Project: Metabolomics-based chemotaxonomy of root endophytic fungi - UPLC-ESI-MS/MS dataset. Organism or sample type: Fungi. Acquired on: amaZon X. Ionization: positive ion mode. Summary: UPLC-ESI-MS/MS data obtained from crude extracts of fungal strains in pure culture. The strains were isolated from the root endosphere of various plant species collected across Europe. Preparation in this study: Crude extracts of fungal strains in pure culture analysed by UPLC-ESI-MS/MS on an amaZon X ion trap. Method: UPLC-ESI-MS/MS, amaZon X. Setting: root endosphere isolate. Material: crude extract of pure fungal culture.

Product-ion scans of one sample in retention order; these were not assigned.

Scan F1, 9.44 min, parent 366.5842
#Mass;RA
179.1098;4
188.0564;7
200.0208;100
201.0589;11
214.0351;10
226.1190;3
228.0511;17
229.1144;3
240.0923;16
242.0298;4
254.0627;5
256.0267;9
266.0393;4
277.9998;6
279.0191;6
282.0978;3
284.0809;5
295.9876;4
348.1441;71
349.1343;12
349.9950;3
350.1551;4

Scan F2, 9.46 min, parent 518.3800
#Mass;RA
183.9991;42
337.0784;18
352.2674;15
408.1140;26
418.9921;16
422.0510;24
423.1010;18
423.9841;23
424.1688;17
425.1067;16
471.1701;29
474.0260;16
483.2930;22
485.0308;52
485.9570;18
486.9040;19
488.0272;17
499.1889;53
500.2705;100
501.2656;78
502.2254;39
508.9142;21

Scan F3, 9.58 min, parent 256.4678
#Mass;RA
130.0528;9
156.1517;85
171.0241;100
171.1806;74
191.2357;4
199.2394;11
217.1785;17
220.1140;7
228.1782;56
237.1874;25
238.0841;70
239.0797;6
240.9903;23
241.8562;2

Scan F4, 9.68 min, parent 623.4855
#Mass;RA
277.0058;5
295.0463;3
351.0494;4
369.0854;38
405.1578;11
423.1456;100
424.1644;14
441.0912;11
441.2666;6
442.1168;6
477.1369;40
477.2898;5
478.2568;4
495.2060;47
496.2486;14
538.8038;3
551.1829;72
552.2712;12
569.1669;75
570.1990;20
571.0859;3
606.2267;4

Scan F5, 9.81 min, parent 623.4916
#Mass;RA
369.1149;30
423.1215;100
424.1388;12
441.1095;17
456.3499;20
477.1639;68
495.1683;58
496.2019;13
531.0878;11
551.1449;74
552.1757;24
569.1782;52
570.1261;21
576.1069;14
586.2043;12
604.1379;33
604.3873;9
604.9204;19
605.8867;21
606.2050;11
607.3925;15
621.2571;9

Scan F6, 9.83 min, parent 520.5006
#Mass;RA
184.0075;28
185.0566;2
502.2863;100
503.2577;29
504.2912;5

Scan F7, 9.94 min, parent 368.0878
#Mass;RA
200.0208;60
201.0034;6
214.1156;6
216.0134;29
228.0750;5
230.0090;9
240.0465;6
242.0116;7
256.1245;6
258.0961;8
266.9797;6
278.1611;7
280.0749;18
282.0274;7
296.0297;15
298.1063;9
324.0227;14
330.2889;27
348.1266;88
349.1314;29
350.1500;100
351.1668;15

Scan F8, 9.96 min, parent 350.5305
#Mass;RA
148.9906;14
180.0794;16
195.8676;11
200.0137;85
201.0634;22
214.0916;20
238.0264;23
239.9603;86
241.0060;14
242.0235;20
256.9191;17
257.9438;11
266.0161;41
268.9991;41
271.9336;12
280.1244;100
281.2451;12
289.1156;12
331.1601;20
332.1557;79
333.1012;44
343.2134;11

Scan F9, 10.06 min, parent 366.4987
#Mass;RA
121.0861;2
149.1709;3
167.1075;4
179.1165;6
188.0576;7
200.0503;100
200.9973;12
214.0191;5
215.9797;4
228.0547;24
238.2215;6
240.0522;13
241.0362;3
242.0973;5
256.0618;10
265.9999;5
278.0724;12
280.1032;3
284.0454;5
348.1188;67
349.1310;20
350.1288;9

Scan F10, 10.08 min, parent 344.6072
#Mass;RA
102.1231;76
103.1156;5
120.0832;47
121.1509;14
163.0124;10
222.0217;5
240.1598;20
254.9865;4
260.1155;8
266.1821;13
269.3342;6
282.3291;7
284.1000;9
285.0532;5
298.1369;5
300.2852;100
301.3124;27
325.1835;9
326.0003;5
326.2473;4
327.1791;7
333.6783;4

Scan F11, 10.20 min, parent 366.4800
#Mass;RA
188.0170;5
200.0381;42
201.0243;5
214.1097;5
216.0619;4
226.0159;11
228.0184;5
231.9800;9
238.0565;11
240.0829;4
244.0490;37
252.1034;3
266.0791;14
278.0845;6
280.1028;6
292.0459;3
296.0779;4
321.1895;3
347.2496;4
348.1574;100
349.1974;32
350.2502;5

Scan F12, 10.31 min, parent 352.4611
#Mass;RA
188.0310;4
200.0062;100
201.0537;12
214.0509;6
214.9678;4
228.0485;4
242.0257;2
252.0224;2
254.0827;2
257.0121;4
268.9243;4
273.1885;2
281.1301;5
282.1237;3
292.1705;11
299.1836;3
310.9915;2
317.2709;2
333.2691;4
334.1434;3
335.2421;18
336.1453;2
